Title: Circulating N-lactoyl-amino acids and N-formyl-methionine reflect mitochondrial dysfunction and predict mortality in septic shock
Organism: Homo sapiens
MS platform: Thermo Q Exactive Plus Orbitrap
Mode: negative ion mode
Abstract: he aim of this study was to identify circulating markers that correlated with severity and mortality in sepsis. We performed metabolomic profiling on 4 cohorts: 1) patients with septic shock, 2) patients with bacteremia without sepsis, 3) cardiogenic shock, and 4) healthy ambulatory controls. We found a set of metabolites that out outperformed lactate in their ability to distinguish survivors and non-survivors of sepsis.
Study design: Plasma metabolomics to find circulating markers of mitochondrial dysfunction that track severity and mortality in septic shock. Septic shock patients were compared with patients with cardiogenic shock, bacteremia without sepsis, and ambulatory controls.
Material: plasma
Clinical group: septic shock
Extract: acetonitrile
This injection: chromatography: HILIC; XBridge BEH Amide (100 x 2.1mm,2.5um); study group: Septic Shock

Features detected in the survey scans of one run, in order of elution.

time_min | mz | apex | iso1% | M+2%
3.68 | 72.943 | 1.0e6 | - | -
3.68 | 197.068 | 4.3e5 | 8 | -
3.68 | 127.051 | 3.4e5 | - | -
3.68 | 335.135 | 2.1e5 | - | -
3.68 | 516.098 | 1.6e5 | - | -
3.68 | 440.139 | 1.2e5 | - | -
3.68 | 98.036 | 1.1e5 | - | -
3.68 | 138.020 | 5.6e4 | - | -
3.68 | 136.010 | 5.4e4 | - | -
3.68 | 354.986 | 4.9e4 | - | -
3.70 | 264.101 | 1.0e6 | - | -
3.70 | 302.115 | 7.5e5 | - | -
3.70 | 140.976 | 5.4e5 | 9 | 105
3.70 | 87.973 | 4.2e5 | - | -
3.70 | 611.380 | 3.3e5 | 47 | -
3.70 | 195.976 | 3.2e5 | - | -
3.70 | 89.970 | 3.1e5 | - | -
3.70 | 74.940 | 2.5e5 | - | -
3.70 | 125.946 | 1.6e5 | - | -
3.70 | 197.973 | 1.5e5 | - | -
3.70 | 114.056 | 1.4e5 | - | -
3.70 | 123.048 | 1.2e5 | - | -
3.70 | 288.779 | 1.1e5 | - | -
3.70 | 156.030 | 1.1e5 | - | -
3.70 | 108.920 | 1.0e5 | - | -
3.70 | 303.012 | 9.8e4 | - | -
3.70 | 291.210 | 8.1e4 | - | -
3.70 | 280.236 | 7.9e4 | - | -
3.70 | 152.023 | 6.5e4 | - | -
3.70 | 355.985 | 4.8e4 | - | -
3.70 | 839.336 | 3.8e4 | - | -
3.72 | 70.946 | 1.0e6 | - | -
3.72 | 112.999 | 7.7e5 | - | -
3.72 | 196.029 | 7.0e5 | - | -
3.72 | 319.059 | 4.7e5 | - | -
3.72 | 105.019 | 4.1e5 | - | -
3.72 | 138.002 | 3.8e5 | - | -
3.72 | 257.176 | 3.5e5 | - | -
3.72 | 361.151 | 3.5e5 | - | -
3.72 | 126.031 | 3.2e5 | - | -
3.72 | 286.115 | 3.0e5 | - | -
3.72 | 130.051 | 2.8e5 | - | -
3.72 | 107.050 | 2.8e5 | - | -
3.72 | 336.160 | 2.7e5 | 42 | -
3.72 | 108.030 | 2.4e5 | - | -
3.72 | 215.010 | 2.1e5 | - | -
3.72 | 127.015 | 2.1e5 | - | -
3.72 | 321.056 | 2.0e5 | - | -
3.72 | 125.036 | 1.9e5 | - | -
3.72 | 201.113 | 1.8e5 | - | -
3.72 | 123.949 | 1.6e5 | - | -
3.72 | 164.072 | 1.4e5 | - | -
3.72 | 90.011 | 1.3e5 | - | -
3.72 | 121.033 | 1.3e5 | - | -
3.72 | 269.212 | 1.3e5 | - | -
3.72 | 317.114 | 1.3e5 | - | -
3.72 | 106.923 | 1.1e5 | - | -
3.72 | 115.006 | 9.3e4 | - | -
3.72 | 391.115 | 8.8e4 | - | -
3.72 | 838.672 | 7.5e4 | - | -
3.74 | 222.077 | 1.1e6 | - | -
3.74 | 142.051 | 1.1e6 | 12 | -
3.74 | 158.082 | 1.0e6 | 7 | -
3.74 | 79.957 | 9.8e5 | - | -
3.74 | 481.244 | 9.6e5 | 32 | -
3.74 | 249.044 | 9.2e5 | - | -
3.74 | 309.055 | 8.1e5 | - | -
3.74 | 131.035 | 6.9e5 | - | -
3.74 | 347.047 | 6.7e5 | 16 | 36
3.74 | 144.067 | 5.7e5 | 13 | 60
3.74 | 145.051 | 5.6e5 | - | -
3.74 | 112.986 | 5.5e5 | - | -
3.74 | 167.046 | 5.3e5 | - | -
3.74 | 255.160 | 5.0e5 | - | -
3.74 | 119.045 | 4.7e5 | - | -
3.74 | 159.066 | 4.6e5 | - | -
3.74 | 139.017 | 4.0e5 | - | -
3.74 | 99.045 | 3.9e5 | - | -
3.74 | 181.020 | 3.6e5 | - | -
3.74 | 173.082 | 3.5e5 | - | -
3.74 | 85.030 | 3.4e5 | - | -
3.74 | 187.098 | 3.3e5 | - | -
3.74 | 143.035 | 2.9e5 | - | -
3.74 | 188.093 | 2.9e5 | - | -
3.74 | 196.048 | 2.9e5 | - | -
3.74 | 72.993 | 2.9e5 | - | -
3.74 | 170.082 | 2.6e5 | - | -
3.74 | 186.114 | 2.4e5 | - | -
3.74 | 112.015 | 2.3e5 | - | -
3.74 | 313.093 | 1.8e5 | - | -
3.74 | 167.066 | 1.6e5 | - | -
3.74 | 240.984 | 1.6e5 | - | -
3.74 | 162.023 | 1.5e5 | - | -
3.74 | 120.049 | 1.4e5 | - | -
3.74 | 174.077 | 1.4e5 | - | -
3.74 | 175.097 | 1.3e5 | - | -
3.74 | 303.233 | 1.2e5 | - | -
3.74 | 172.062 | 1.1e5 | - | -
3.74 | 277.096 | 1.1e5 | - | -
3.74 | 121.044 | 1.1e5 | - | -
3.74 | 297.243 | 9.9e4 | - | -
3.74 | 133.061 | 8.1e4 | - | -
3.74 | 185.082 | 8.1e4 | - | -
3.74 | 126.020 | 5.2e4 | - | -
3.74 | 132.030 | 4.5e4 | - | -
3.76 | 88.004 | 1.0e6 | - | -
3.76 | 90.019 | 1.0e6 | - | -
3.76 | 129.056 | 1.0e6 | - | -
3.76 | 94.981 | 1.0e6 | - | -
3.76 | 183.139 | 9.2e5 | - | -
3.76 | 195.033 | 9.1e5 | - | -
3.76 | 115.040 | 8.4e5 | - | -
3.76 | 144.030 | 8.4e5 | - | -
3.76 | 180.034 | 8.0e5 | - | -
3.76 | 105.053 | 8.0e5 | - | -
3.76 | 260.096 | 7.0e5 | - | -
3.76 | 234.081 | 5.8e5 | - | -
3.76 | 74.025 | 5.6e5 | - | -
3.76 | 137.987 | 5.6e5 | - | -
3.76 | 129.036 | 5.3e5 | - | -
3.76 | 281.249 | 5.0e5 | 20 | -
3.76 | 111.045 | 4.9e5 | - | -
3.76 | 283.264 | 4.5e5 | 25 | -
3.76 | 145.014 | 4.3e5 | - | -
3.76 | 202.109 | 4.3e5 | - | -
3.76 | 125.991 | 3.9e5 | - | -
3.76 | 106.981 | 3.5e5 | - | -
3.76 | 192.981 | 3.3e5 | - | -
3.76 | 279.233 | 3.2e5 | - | -
3.76 | 182.950 | 3.2e5 | - | -
3.76 | 386.060 | 3.0e5 | - | -
3.76 | 134.865 | 2.6e5 | - | -
3.76 | 249.061 | 2.4e5 | - | -
3.76 | 152.002 | 2.4e5 | - | -
3.76 | 247.100 | 2.3e5 | - | -
3.76 | 275.095 | 2.3e5 | - | -
3.76 | 187.061 | 2.2e5 | - | -
3.76 | 321.155 | 2.0e5 | - | -
3.76 | 112.040 | 1.7e5 | - | -
3.76 | 253.218 | 1.6e5 | - | -
3.76 | 99.008 | 1.5e5 | - | -
3.76 | 157.062 | 1.4e5 | - | -
3.76 | 251.021 | 1.4e5 | - | -
3.76 | 92.975 | 1.4e5 | - | -
3.76 | 259.130 | 1.3e5 | - | -
3.76 | 171.103 | 1.3e5 | - | -
3.76 | 143.071 | 1.3e5 | - | -
3.76 | 171.066 | 1.1e5 | - | -
3.76 | 123.020 | 1.1e5 | - | -
3.76 | 128.010 | 1.1e5 | - | -
3.76 | 125.900 | 1.0e5 | - | -
3.76 | 157.051 | 8.8e4 | - | -
3.76 | 110.036 | 8.6e4 | - | -
3.76 | 140.035 | 8.6e4 | - | -
3.76 | 113.061 | 7.6e4 | - | -
3.76 | 155.046 | 7.4e4 | - | -
3.76 | 141.031 | 6.7e4 | - | -
3.76 | 209.068 | 6.3e4 | - | -
3.76 | 316.660 | 6.2e4 | - | -
3.76 | 108.020 | 5.6e4 | - | -
3.78 | 85.005 | 1.1e6 | - | -
3.78 | 464.302 | 6.4e5 | 29 | -
3.78 | 305.055 | 5.4e5 | - | -
3.78 | 479.229 | 4.8e5 | 31 | -
3.78 | 128.047 | 4.4e5 | - | -
3.78 | 262.014 | 3.6e5 | - | -
3.78 | 100.004 | 2.7e5 | - | -
3.78 | 243.160 | 2.4e5 | - | -
3.78 | 158.046 | 2.1e5 | - | -
3.78 | 307.052 | 1.9e5 | - | -
3.78 | 266.104 | 1.9e5 | - | -
3.78 | 284.991 | 1.7e5 | - | -
3.78 | 139.008 | 1.5e5 | - | -
3.78 | 136.863 | 1.3e5 | - | -
3.78 | 345.156 | 1.3e5 | - | -
3.78 | 325.166 | 1.2e5 | - | -
3.78 | 274.003 | 1.1e5 | - | -
3.78 | 164.023 | 1.1e5 | - | -
3.78 | 110.025 | 9.6e4 | - | -
3.78 | 287.124 | 8.5e4 | - | -
3.78 | 227.202 | 6.9e4 | - | -
3.78 | 344.147 | 6.9e4 | - | -
3.78 | 327.162 | 6.6e4 | - | -
3.80 | 253.145 | 3.1e5 | - | -
3.80 | 223.055 | 2.3e5 | - | -
3.80 | 239.040 | 1.9e5 | - | -
3.80 | 137.024 | 1.4e5 | - | -
3.80 | 168.041 | 1.2e5 | - | -
3.80 | 337.058 | 1.2e5 | - | -
3.80 | 229.119 | 1.1e5 | - | -
3.80 | 122.025 | 1.0e5 | - | -
3.80 | 91.051 | 1.0e5 | - | -
3.80 | 143.131 | 1.0e5 | - | -
3.80 | 235.106 | 8.1e4 | - | -
3.80 | 150.056 | 6.5e4 | - | -
3.80 | 359.136 | 6.3e4 | - | -
3.80 | 111.009 | 4.6e4 | - | -
3.82 | 157.027 | 4.7e5 | - | -
3.82 | 236.103 | 3.6e5 | - | -
3.82 | 277.145 | 3.2e5 | - | -
